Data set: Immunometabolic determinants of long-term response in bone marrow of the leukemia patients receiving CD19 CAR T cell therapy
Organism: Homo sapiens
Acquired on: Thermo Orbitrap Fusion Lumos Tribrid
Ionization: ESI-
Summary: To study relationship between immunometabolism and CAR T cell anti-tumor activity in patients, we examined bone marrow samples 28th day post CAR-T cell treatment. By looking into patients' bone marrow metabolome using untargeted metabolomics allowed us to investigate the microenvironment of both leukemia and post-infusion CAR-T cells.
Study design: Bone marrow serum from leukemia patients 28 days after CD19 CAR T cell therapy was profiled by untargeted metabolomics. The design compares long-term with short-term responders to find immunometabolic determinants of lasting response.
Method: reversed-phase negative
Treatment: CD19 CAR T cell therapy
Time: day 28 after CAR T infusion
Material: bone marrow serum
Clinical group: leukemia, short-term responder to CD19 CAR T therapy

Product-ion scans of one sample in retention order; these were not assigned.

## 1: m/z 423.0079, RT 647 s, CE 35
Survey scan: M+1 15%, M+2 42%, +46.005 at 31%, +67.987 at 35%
[68.995|68,92.995|92,112.985|73,116.995|82,202.992|68,204.988|76,228.988|153,248.995|139,266.985|63,276.989|72,278.985|1000,298.992|531,318.998|174,342.979|66]

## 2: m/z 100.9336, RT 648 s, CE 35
[57.034|36,83.930|646,100.933|1000]

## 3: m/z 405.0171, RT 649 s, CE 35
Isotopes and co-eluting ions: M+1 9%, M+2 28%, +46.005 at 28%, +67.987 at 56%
[68.995|94,92.995|72,116.995|67,154.992|81,231.004|80,233.003|63,240.988|1000,254.985|75,260.995|816,278.985|62,281.001|559,301.007|140,324.990|73,361.310|129]

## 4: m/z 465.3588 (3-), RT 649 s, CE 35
[252.989|38,272.995|56,280.983|67,281.020|54,300.990|172,301.026|40,320.996|162,341.002|127,361.008|79,384.990|44,403.357|39,421.367|153,447.347|155,465.357|1000]

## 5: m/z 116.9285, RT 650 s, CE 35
[99.925|1000,116.928|580]

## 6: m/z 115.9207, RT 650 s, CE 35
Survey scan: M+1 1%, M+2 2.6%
[99.925|1000,115.920|504]

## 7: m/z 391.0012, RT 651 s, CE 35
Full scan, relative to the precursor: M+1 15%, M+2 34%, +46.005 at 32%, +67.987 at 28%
[108.990|70,116.995|114,128.996|61,146.987|58,178.992|68,216.989|370,229.859|73,244.984|70,255.838|113,266.986|1000,286.992|358,290.987|62,306.999|62,347.295|68]

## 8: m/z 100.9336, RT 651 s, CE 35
[83.930|619,100.933|1000]

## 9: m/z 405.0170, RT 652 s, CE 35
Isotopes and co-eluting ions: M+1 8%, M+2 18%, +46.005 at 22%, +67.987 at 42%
[68.995|70,92.995|101,108.990|68,112.985|79,204.989|69,210.998|67,240.988|1000,254.985|99,260.994|700,276.988|70,278.985|64,281.001|526,301.007|144,361.310|65]

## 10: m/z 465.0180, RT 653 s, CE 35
[96.960|205,234.998|207,252.988|743,255.004|229,261.013|324,272.995|592,280.983|730,281.019|207,293.001|224,300.989|1000,320.996|486,341.002|378,421.367|266,447.347|445]

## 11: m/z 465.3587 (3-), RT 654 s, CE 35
[252.989|27,261.014|23,272.995|35,280.983|57,281.020|32,300.990|115,301.026|25,320.996|105,341.002|81,361.008|48,403.357|43,421.368|115,447.347|189,465.357|1000]

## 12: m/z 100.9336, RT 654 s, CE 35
[83.930|647,100.933|1000]

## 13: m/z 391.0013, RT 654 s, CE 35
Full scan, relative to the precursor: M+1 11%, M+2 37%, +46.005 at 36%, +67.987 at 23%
[68.995|82,112.985|57,116.995|84,128.996|59,178.992|57,214.992|68,216.989|458,255.838|79,264.990|75,266.986|1000,286.992|340,302.986|62,306.999|60,330.981|71]

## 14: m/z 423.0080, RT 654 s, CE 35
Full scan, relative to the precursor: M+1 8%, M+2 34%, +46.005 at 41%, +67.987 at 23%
[68.995|81,92.995|74,112.985|77,116.996|65,118.899|65,228.989|147,230.987|67,248.995|115,256.984|73,274.993|68,278.986|1000,298.992|519,314.986|90,318.999|177]

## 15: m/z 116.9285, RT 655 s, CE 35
[99.925|1000,116.928|528]

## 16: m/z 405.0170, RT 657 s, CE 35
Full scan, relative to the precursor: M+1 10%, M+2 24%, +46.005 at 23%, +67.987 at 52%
[68.995|70,92.995|89,108.990|49,112.985|65,204.988|70,231.004|64,240.988|1000,254.985|126,256.983|57,260.994|811,276.989|50,281.000|537,301.007|114,324.990|63]

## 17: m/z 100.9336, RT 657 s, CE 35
[83.930|628,100.933|1000]

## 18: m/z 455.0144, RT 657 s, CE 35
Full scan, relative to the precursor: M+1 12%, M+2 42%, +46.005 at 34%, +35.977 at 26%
[68.995|118,94.994|98,112.985|94,170.987|81,216.989|78,240.989|219,242.987|79,246.999|83,262.993|78,290.986|1000,310.992|486,326.986|71,330.998|260,354.980|72]

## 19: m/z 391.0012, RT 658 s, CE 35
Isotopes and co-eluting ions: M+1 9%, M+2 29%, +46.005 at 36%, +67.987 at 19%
[68.995|59,92.995|73,112.985|55,116.995|111,216.989|382,218.987|62,255.838|55,262.993|54,264.989|61,266.986|1000,286.992|282,290.988|56,306.999|68,330.980|53]

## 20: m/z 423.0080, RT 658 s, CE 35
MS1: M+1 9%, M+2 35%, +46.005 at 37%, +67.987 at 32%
[68.995|84,92.995|127,108.990|67,112.985|98,116.995|103,204.989|72,228.989|125,248.995|108,250.993|78,256.984|69,278.986|1000,298.992|490,314.986|73,318.998|166]

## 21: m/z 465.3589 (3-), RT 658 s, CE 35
[252.989|28,272.995|46,279.232|85,280.983|67,281.020|42,300.990|147,320.996|122,341.002|103,361.008|49,384.990|32,403.357|73,421.368|223,447.347|127,465.357|1000]

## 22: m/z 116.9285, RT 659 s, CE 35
[99.925|1000,100.925|44,116.928|575]

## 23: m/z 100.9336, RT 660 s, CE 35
[83.930|745,100.933|1000]

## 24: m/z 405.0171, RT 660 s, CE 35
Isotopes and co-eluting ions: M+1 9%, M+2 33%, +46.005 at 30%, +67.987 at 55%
[92.995|91,128.996|55,204.989|72,210.998|62,216.989|82,231.004|58,240.988|1000,254.985|128,256.983|65,260.994|728,276.988|55,278.985|80,281.001|509,301.007|128]

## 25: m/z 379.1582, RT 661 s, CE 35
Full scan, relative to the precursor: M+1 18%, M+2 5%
[84.938|197,99.925|352,100.933|346,116.928|1000,379.157|89]

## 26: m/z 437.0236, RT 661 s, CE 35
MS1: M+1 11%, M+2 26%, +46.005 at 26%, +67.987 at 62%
[68.995|122,92.995|100,94.994|78,112.985|125,204.989|75,215.164|84,216.989|163,222.998|135,252.989|729,266.986|190,272.995|1000,290.986|92,293.002|487,313.008|265]

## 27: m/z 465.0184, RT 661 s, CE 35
[96.960|329,171.102|220,234.998|226,241.007|206,252.988|773,261.013|342,272.994|614,279.232|281,280.983|698,281.020|220,300.989|1000,320.996|739,341.002|350,421.366|243]

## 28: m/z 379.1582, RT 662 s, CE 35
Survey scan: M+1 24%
[84.938|207,85.938|126,99.925|386,100.925|254,100.933|371,101.933|202,116.928|1000,117.928|595,193.007|61]

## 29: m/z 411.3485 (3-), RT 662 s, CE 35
[266.988|25,286.994|23,302.986|19,306.980|17,307.000|18,330.981|35,349.347|63,350.987|42,370.993|40,390.979|17,390.999|30,393.336|214,394.340|19,411.347|1000]

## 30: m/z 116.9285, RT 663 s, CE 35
[99.925|1000,100.925|40,116.928|547]

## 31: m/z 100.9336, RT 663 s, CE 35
[83.930|646,100.933|1000]

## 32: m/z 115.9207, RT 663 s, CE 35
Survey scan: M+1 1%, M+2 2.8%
[99.925|1000,115.920|589]

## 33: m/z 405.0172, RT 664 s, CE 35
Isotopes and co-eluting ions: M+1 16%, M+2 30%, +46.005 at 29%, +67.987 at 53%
[92.995|100,116.928|70,146.987|70,154.992|65,190.992|71,204.989|103,231.005|78,240.989|1000,254.986|129,260.995|749,276.989|79,281.001|536,301.008|129,304.985|64]

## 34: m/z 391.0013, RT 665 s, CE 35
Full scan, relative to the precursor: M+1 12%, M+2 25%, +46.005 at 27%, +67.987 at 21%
[68.995|61,87.008|61,92.995|70,108.990|54,112.985|57,116.995|109,207.006|63,216.989|380,218.987|76,238.993|78,264.989|58,266.986|1000,286.992|316,306.999|67]

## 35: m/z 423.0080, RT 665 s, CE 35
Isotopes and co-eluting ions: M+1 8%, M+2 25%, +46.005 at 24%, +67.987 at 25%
[68.995|64,92.995|85,112.985|64,116.995|71,204.989|60,228.989|116,248.995|147,278.986|1000,298.992|509,314.987|58,318.999|146,339.005|58,378.347|65,404.325|69]

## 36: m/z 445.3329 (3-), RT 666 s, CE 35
[222.162|10,272.995|10,280.983|9,300.990|26,320.996|21,341.002|15,364.983|12,383.331|28,384.989|10,401.341|131,402.345|11,404.996|10,427.321|61,445.331|1000]

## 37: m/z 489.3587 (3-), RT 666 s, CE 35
[319.263|406,320.267|25,427.357|42,445.367|198,471.346|33,489.356|1000]

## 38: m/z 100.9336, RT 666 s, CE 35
[83.930|617,100.933|1000]

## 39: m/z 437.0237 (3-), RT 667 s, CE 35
[252.989|307,266.985|243,272.995|1000,293.001|824,313.007|628,332.977|147,333.014|232,336.990|159,356.976|125,356.997|195,376.982|193,377.003|130,397.009|135,437.022|323]

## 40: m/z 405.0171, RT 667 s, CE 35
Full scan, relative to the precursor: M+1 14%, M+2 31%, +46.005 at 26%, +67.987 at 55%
[68.995|65,92.995|115,99.925|99,100.933|67,116.928|160,154.992|75,204.989|84,240.989|1000,254.986|148,260.995|820,276.990|86,278.986|65,281.001|594,301.008|153]

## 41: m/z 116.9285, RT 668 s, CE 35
[99.925|1000,116.928|610]

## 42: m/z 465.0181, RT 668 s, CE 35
[96.960|411,234.998|274,241.180|357,242.183|334,252.989|874,255.004|253,261.013|285,272.994|622,279.231|243,280.983|862,281.019|256,300.989|1000,320.996|626,341.002|289]

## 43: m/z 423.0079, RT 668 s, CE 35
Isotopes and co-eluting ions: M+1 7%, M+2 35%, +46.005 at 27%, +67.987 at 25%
[92.995|93,116.995|81,202.992|56,204.989|58,228.989|135,248.995|142,250.993|79,256.984|68,266.986|59,278.986|1000,298.992|509,302.986|56,314.986|90,318.998|155]

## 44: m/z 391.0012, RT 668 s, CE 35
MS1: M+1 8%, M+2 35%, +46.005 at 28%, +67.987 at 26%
[68.995|46,92.995|41,112.985|47,116.995|107,178.992|45,214.993|42,216.989|402,218.987|43,238.993|45,264.989|66,266.986|1000,286.992|373,302.987|65,306.998|93]

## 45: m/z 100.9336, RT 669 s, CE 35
[83.930|627,100.933|1000]

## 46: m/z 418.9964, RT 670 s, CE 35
[116.995|211,178.992|323,214.992|339,216.989|294,228.988|988,234.998|685,244.983|256,248.995|341,255.004|1000,266.985|794,275.010|540,294.980|553,295.016|265,314.986|319]

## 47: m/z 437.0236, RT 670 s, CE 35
[68.995|97,92.995|92,112.985|144,178.993|85,215.165|102,216.989|174,222.999|96,252.989|689,266.986|270,272.995|1000,290.986|93,293.001|501,313.008|275,336.990|86]

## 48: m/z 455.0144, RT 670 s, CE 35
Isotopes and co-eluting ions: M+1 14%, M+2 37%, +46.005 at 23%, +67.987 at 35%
[100.933|1000,112.985|43,116.928|60,172.954|63,240.989|74,290.986|350,310.992|147,330.999|96]

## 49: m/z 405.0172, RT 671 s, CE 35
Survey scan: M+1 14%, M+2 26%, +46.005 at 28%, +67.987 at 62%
[68.995|66,92.995|96,99.925|92,112.985|73,116.928|201,154.992|77,204.989|72,216.989|78,240.989|1000,254.986|166,260.995|804,278.986|66,281.001|582,301.008|149]

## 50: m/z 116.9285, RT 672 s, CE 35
[99.925|1000,100.925|43,116.928|591]

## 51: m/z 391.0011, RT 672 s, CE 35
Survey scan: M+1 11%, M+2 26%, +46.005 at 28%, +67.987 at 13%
[92.995|54,112.985|52,116.995|93,180.989|46,183.006|43,202.992|49,216.989|342,218.987|51,244.984|49,264.989|48,266.986|1000,286.992|340,302.987|60,306.999|73]

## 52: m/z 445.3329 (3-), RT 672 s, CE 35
[222.161|9,280.983|11,300.989|25,320.996|21,341.002|15,361.008|8,364.982|14,383.330|23,384.989|11,401.341|111,402.345|10,404.996|10,427.321|46,445.331|1000]

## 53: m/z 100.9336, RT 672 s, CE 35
[83.930|626,100.933|1000]

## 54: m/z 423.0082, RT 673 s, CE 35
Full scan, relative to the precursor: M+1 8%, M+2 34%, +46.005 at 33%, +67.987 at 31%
[68.995|53,92.995|69,94.994|52,108.990|47,116.995|99,228.989|108,234.999|50,248.995|163,256.983|76,278.985|1000,298.992|532,314.987|64,318.999|141,405.336|48]

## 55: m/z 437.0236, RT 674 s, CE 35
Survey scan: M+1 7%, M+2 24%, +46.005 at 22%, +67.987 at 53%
[92.995|89,112.985|117,116.995|92,204.989|94,216.989|194,222.999|92,252.989|680,264.989|97,266.986|295,272.995|1000,290.987|120,293.002|522,313.008|255,316.984|102]

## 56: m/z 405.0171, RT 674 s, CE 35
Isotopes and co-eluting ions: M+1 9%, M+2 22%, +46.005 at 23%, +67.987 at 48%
[68.995|74,92.995|106,112.985|81,190.992|63,204.989|79,231.004|64,238.993|59,240.988|1000,254.985|156,260.994|848,276.988|71,278.985|86,281.001|531,301.007|119]

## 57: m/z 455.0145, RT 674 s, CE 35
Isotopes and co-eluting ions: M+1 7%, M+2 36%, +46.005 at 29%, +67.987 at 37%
[92.995|75,94.994|83,112.985|109,204.990|69,216.989|78,240.989|180,242.987|64,262.993|68,266.986|65,268.984|63,290.986|1000,310.992|438,330.998|299,351.006|84]

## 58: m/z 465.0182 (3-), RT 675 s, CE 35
[272.995|295,280.983|392,281.020|204,293.001|190,300.990|1000,320.996|870,341.002|694,361.008|393,364.983|179,384.990|177,404.997|169,421.368|498,445.011|194,465.017|461]

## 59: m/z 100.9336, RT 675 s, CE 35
[83.930|627,100.933|1000]

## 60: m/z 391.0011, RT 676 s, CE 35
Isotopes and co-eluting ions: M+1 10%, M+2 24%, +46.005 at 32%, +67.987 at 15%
[68.995|56,92.995|56,116.995|106,178.992|50,190.992|43,216.989|363,218.987|51,244.984|48,264.989|45,266.986|1000,286.992|273,302.986|45,306.998|67,330.981|41]

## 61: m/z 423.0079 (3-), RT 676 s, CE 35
[248.995|74,278.985|1000,298.992|917,314.986|60,318.998|451,322.993|58,334.992|50,339.004|212,342.980|142,362.987|172,382.993|156,403.000|137,405.336|226,423.006|258]

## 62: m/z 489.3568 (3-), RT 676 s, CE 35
[149.620|18,300.990|13,305.003|18,316.983|13,320.996|13,324.990|21,325.010|14,344.977|13,344.996|15,388.982|15,408.989|20,445.367|22,469.008|15,489.355|1000]

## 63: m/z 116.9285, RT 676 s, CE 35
[99.925|1000,100.925|51,116.928|586]

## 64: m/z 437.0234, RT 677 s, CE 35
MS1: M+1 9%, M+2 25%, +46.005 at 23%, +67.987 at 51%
[92.995|85,112.985|141,154.992|85,167.107|139,170.987|99,192.989|86,204.989|81,216.989|181,222.999|81,252.989|696,266.986|293,272.995|1000,293.001|523,313.008|244]

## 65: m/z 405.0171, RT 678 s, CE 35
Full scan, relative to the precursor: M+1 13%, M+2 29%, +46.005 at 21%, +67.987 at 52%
[68.995|89,92.995|106,112.985|89,190.992|69,204.988|73,228.989|75,231.004|91,240.988|1000,254.985|164,260.994|833,276.988|63,278.985|78,281.001|600,301.007|150]

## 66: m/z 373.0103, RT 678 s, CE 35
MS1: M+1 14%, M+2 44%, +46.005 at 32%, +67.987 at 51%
[68.995|133,83.930|130,87.008|116,92.995|151,112.985|102,154.992|112,178.992|124,216.989|151,228.988|1000,248.995|756,264.989|100,266.985|112,269.001|305,312.990|95]

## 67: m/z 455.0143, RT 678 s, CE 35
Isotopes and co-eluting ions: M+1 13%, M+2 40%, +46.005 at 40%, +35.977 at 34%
[68.995|85,112.985|112,170.987|64,204.989|73,240.989|194,242.987|67,260.996|83,262.993|62,266.986|80,290.986|1000,310.992|485,326.986|62,330.999|269,351.005|83]

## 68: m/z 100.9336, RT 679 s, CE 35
[83.930|646,100.933|1000]

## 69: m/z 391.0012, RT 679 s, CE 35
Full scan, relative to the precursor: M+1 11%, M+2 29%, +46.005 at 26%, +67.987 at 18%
[68.995|52,92.995|55,112.985|49,116.995|90,207.006|41,216.989|347,244.984|41,262.993|43,264.989|52,266.986|1000,286.992|300,290.987|43,302.986|60,306.999|67]

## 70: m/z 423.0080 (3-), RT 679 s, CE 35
[248.995|86,278.985|1000,298.991|927,314.986|64,318.998|421,322.993|51,339.004|184,342.980|143,361.346|90,362.986|168,382.992|152,403.000|127,405.336|352,423.006|240]

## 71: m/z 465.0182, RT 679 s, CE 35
[96.960|547,214.992|234,228.989|211,234.998|258,241.008|193,252.988|826,255.004|251,261.014|366,272.994|442,280.983|786,281.020|261,300.989|1000,320.996|640,341.002|279]

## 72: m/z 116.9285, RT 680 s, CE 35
[99.925|1000,100.925|53,116.928|565]

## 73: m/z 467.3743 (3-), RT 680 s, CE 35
[187.133|18,263.237|18,279.232|15,297.243|10,302.986|13,322.992|18,342.998|12,405.373|50,423.384|44,449.363|226,450.366|22,467.373|1000]

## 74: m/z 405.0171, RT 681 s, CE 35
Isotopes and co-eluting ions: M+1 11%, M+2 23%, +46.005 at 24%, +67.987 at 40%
[68.995|84,92.995|102,112.985|81,116.928|97,154.992|79,192.989|70,231.004|92,240.988|1000,254.985|170,260.994|802,276.988|72,278.985|67,281.001|602,301.007|148]

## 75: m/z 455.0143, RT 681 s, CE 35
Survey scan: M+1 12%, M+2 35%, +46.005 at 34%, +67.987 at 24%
[59.013|86,68.995|71,112.985|96,116.928|65,240.989|162,246.998|62,262.993|73,266.987|71,267.005|64,268.983|63,290.986|1000,310.992|473,330.999|296,351.004|65]

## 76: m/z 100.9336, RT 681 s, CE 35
[83.930|72,84.931|1000]

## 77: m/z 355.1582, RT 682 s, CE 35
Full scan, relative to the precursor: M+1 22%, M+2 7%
[84.938|223,99.925|125,100.933|284,116.928|1000,355.157|124]

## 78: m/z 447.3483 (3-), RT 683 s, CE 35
[255.005|24,262.993|31,282.999|83,303.006|58,322.992|23,323.012|48,343.018|26,385.346|46,403.357|506,404.361|51,429.336|136,447.347|1000]

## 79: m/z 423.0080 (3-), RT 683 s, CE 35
[248.995|89,278.985|1000,298.992|962,314.986|81,318.998|512,322.993|57,339.004|215,342.980|155,361.346|62,362.986|164,382.993|146,402.999|167,405.336|243,423.006|305]

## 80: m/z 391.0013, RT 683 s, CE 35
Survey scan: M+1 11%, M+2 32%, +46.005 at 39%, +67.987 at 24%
[68.995|65,92.995|58,108.990|66,112.985|76,116.995|91,162.999|56,203.012|62,216.989|333,218.987|58,264.989|72,266.986|1000,286.992|336,302.987|56,306.999|70]

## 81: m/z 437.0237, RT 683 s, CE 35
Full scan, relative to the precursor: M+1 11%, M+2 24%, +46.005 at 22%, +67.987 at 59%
[68.995|97,92.995|96,112.985|109,170.987|101,216.989|199,222.998|94,228.989|101,252.989|717,266.986|317,272.995|1000,288.990|102,290.986|90,293.001|532,313.008|291]

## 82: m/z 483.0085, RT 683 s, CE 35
[240.989|235,252.989|436,258.998|442,268.983|292,272.994|401,279.004|864,290.985|1000,299.011|578,310.992|209,318.980|920,319.016|433,338.986|635,339.023|240,358.992|365]

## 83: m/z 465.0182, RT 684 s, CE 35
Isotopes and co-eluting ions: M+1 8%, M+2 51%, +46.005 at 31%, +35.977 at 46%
[96.960|566,170.987|223,214.992|223,241.007|191,252.988|729,255.004|218,261.013|265,266.986|187,272.995|529,280.983|729,281.020|218,300.989|1000,320.996|695,341.002|247]

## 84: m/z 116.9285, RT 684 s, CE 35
[99.925|1000,100.925|47,116.928|566]

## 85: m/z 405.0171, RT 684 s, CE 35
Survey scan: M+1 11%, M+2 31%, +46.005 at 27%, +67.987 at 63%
[92.995|103,112.985|86,116.928|79,204.988|88,216.989|57,231.004|73,240.988|1000,254.985|159,260.994|776,276.989|67,278.985|82,281.000|596,301.007|152,324.989|71]

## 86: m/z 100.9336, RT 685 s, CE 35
[83.930|765,100.933|1000]

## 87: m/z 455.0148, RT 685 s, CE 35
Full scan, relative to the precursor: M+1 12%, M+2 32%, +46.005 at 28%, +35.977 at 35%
[59.013|143,68.995|77,92.995|65,112.985|85,116.928|66,186.999|65,207.006|67,240.989|193,262.992|69,287.011|68,290.986|1000,310.992|540,330.998|279,351.004|72]

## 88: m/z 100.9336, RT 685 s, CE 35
[83.930|77,84.931|1000]

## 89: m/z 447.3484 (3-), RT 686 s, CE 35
[255.004|26,262.993|47,279.232|49,282.999|111,303.006|88,322.992|30,323.012|62,343.018|35,385.346|61,403.357|647,404.361|65,429.337|110,447.347|1000]

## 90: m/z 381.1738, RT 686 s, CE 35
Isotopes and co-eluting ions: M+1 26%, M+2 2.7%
[84.938|200,85.938|123,99.925|188,100.925|100,100.933|303,101.933|172,116.928|1000,117.928|568,238.993|48]

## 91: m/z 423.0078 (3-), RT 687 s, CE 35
[248.995|98,250.993|47,278.985|1000,298.992|934,314.986|81,318.998|481,339.004|192,342.980|145,361.346|115,362.987|163,382.992|148,403.000|143,405.336|373,423.006|278]
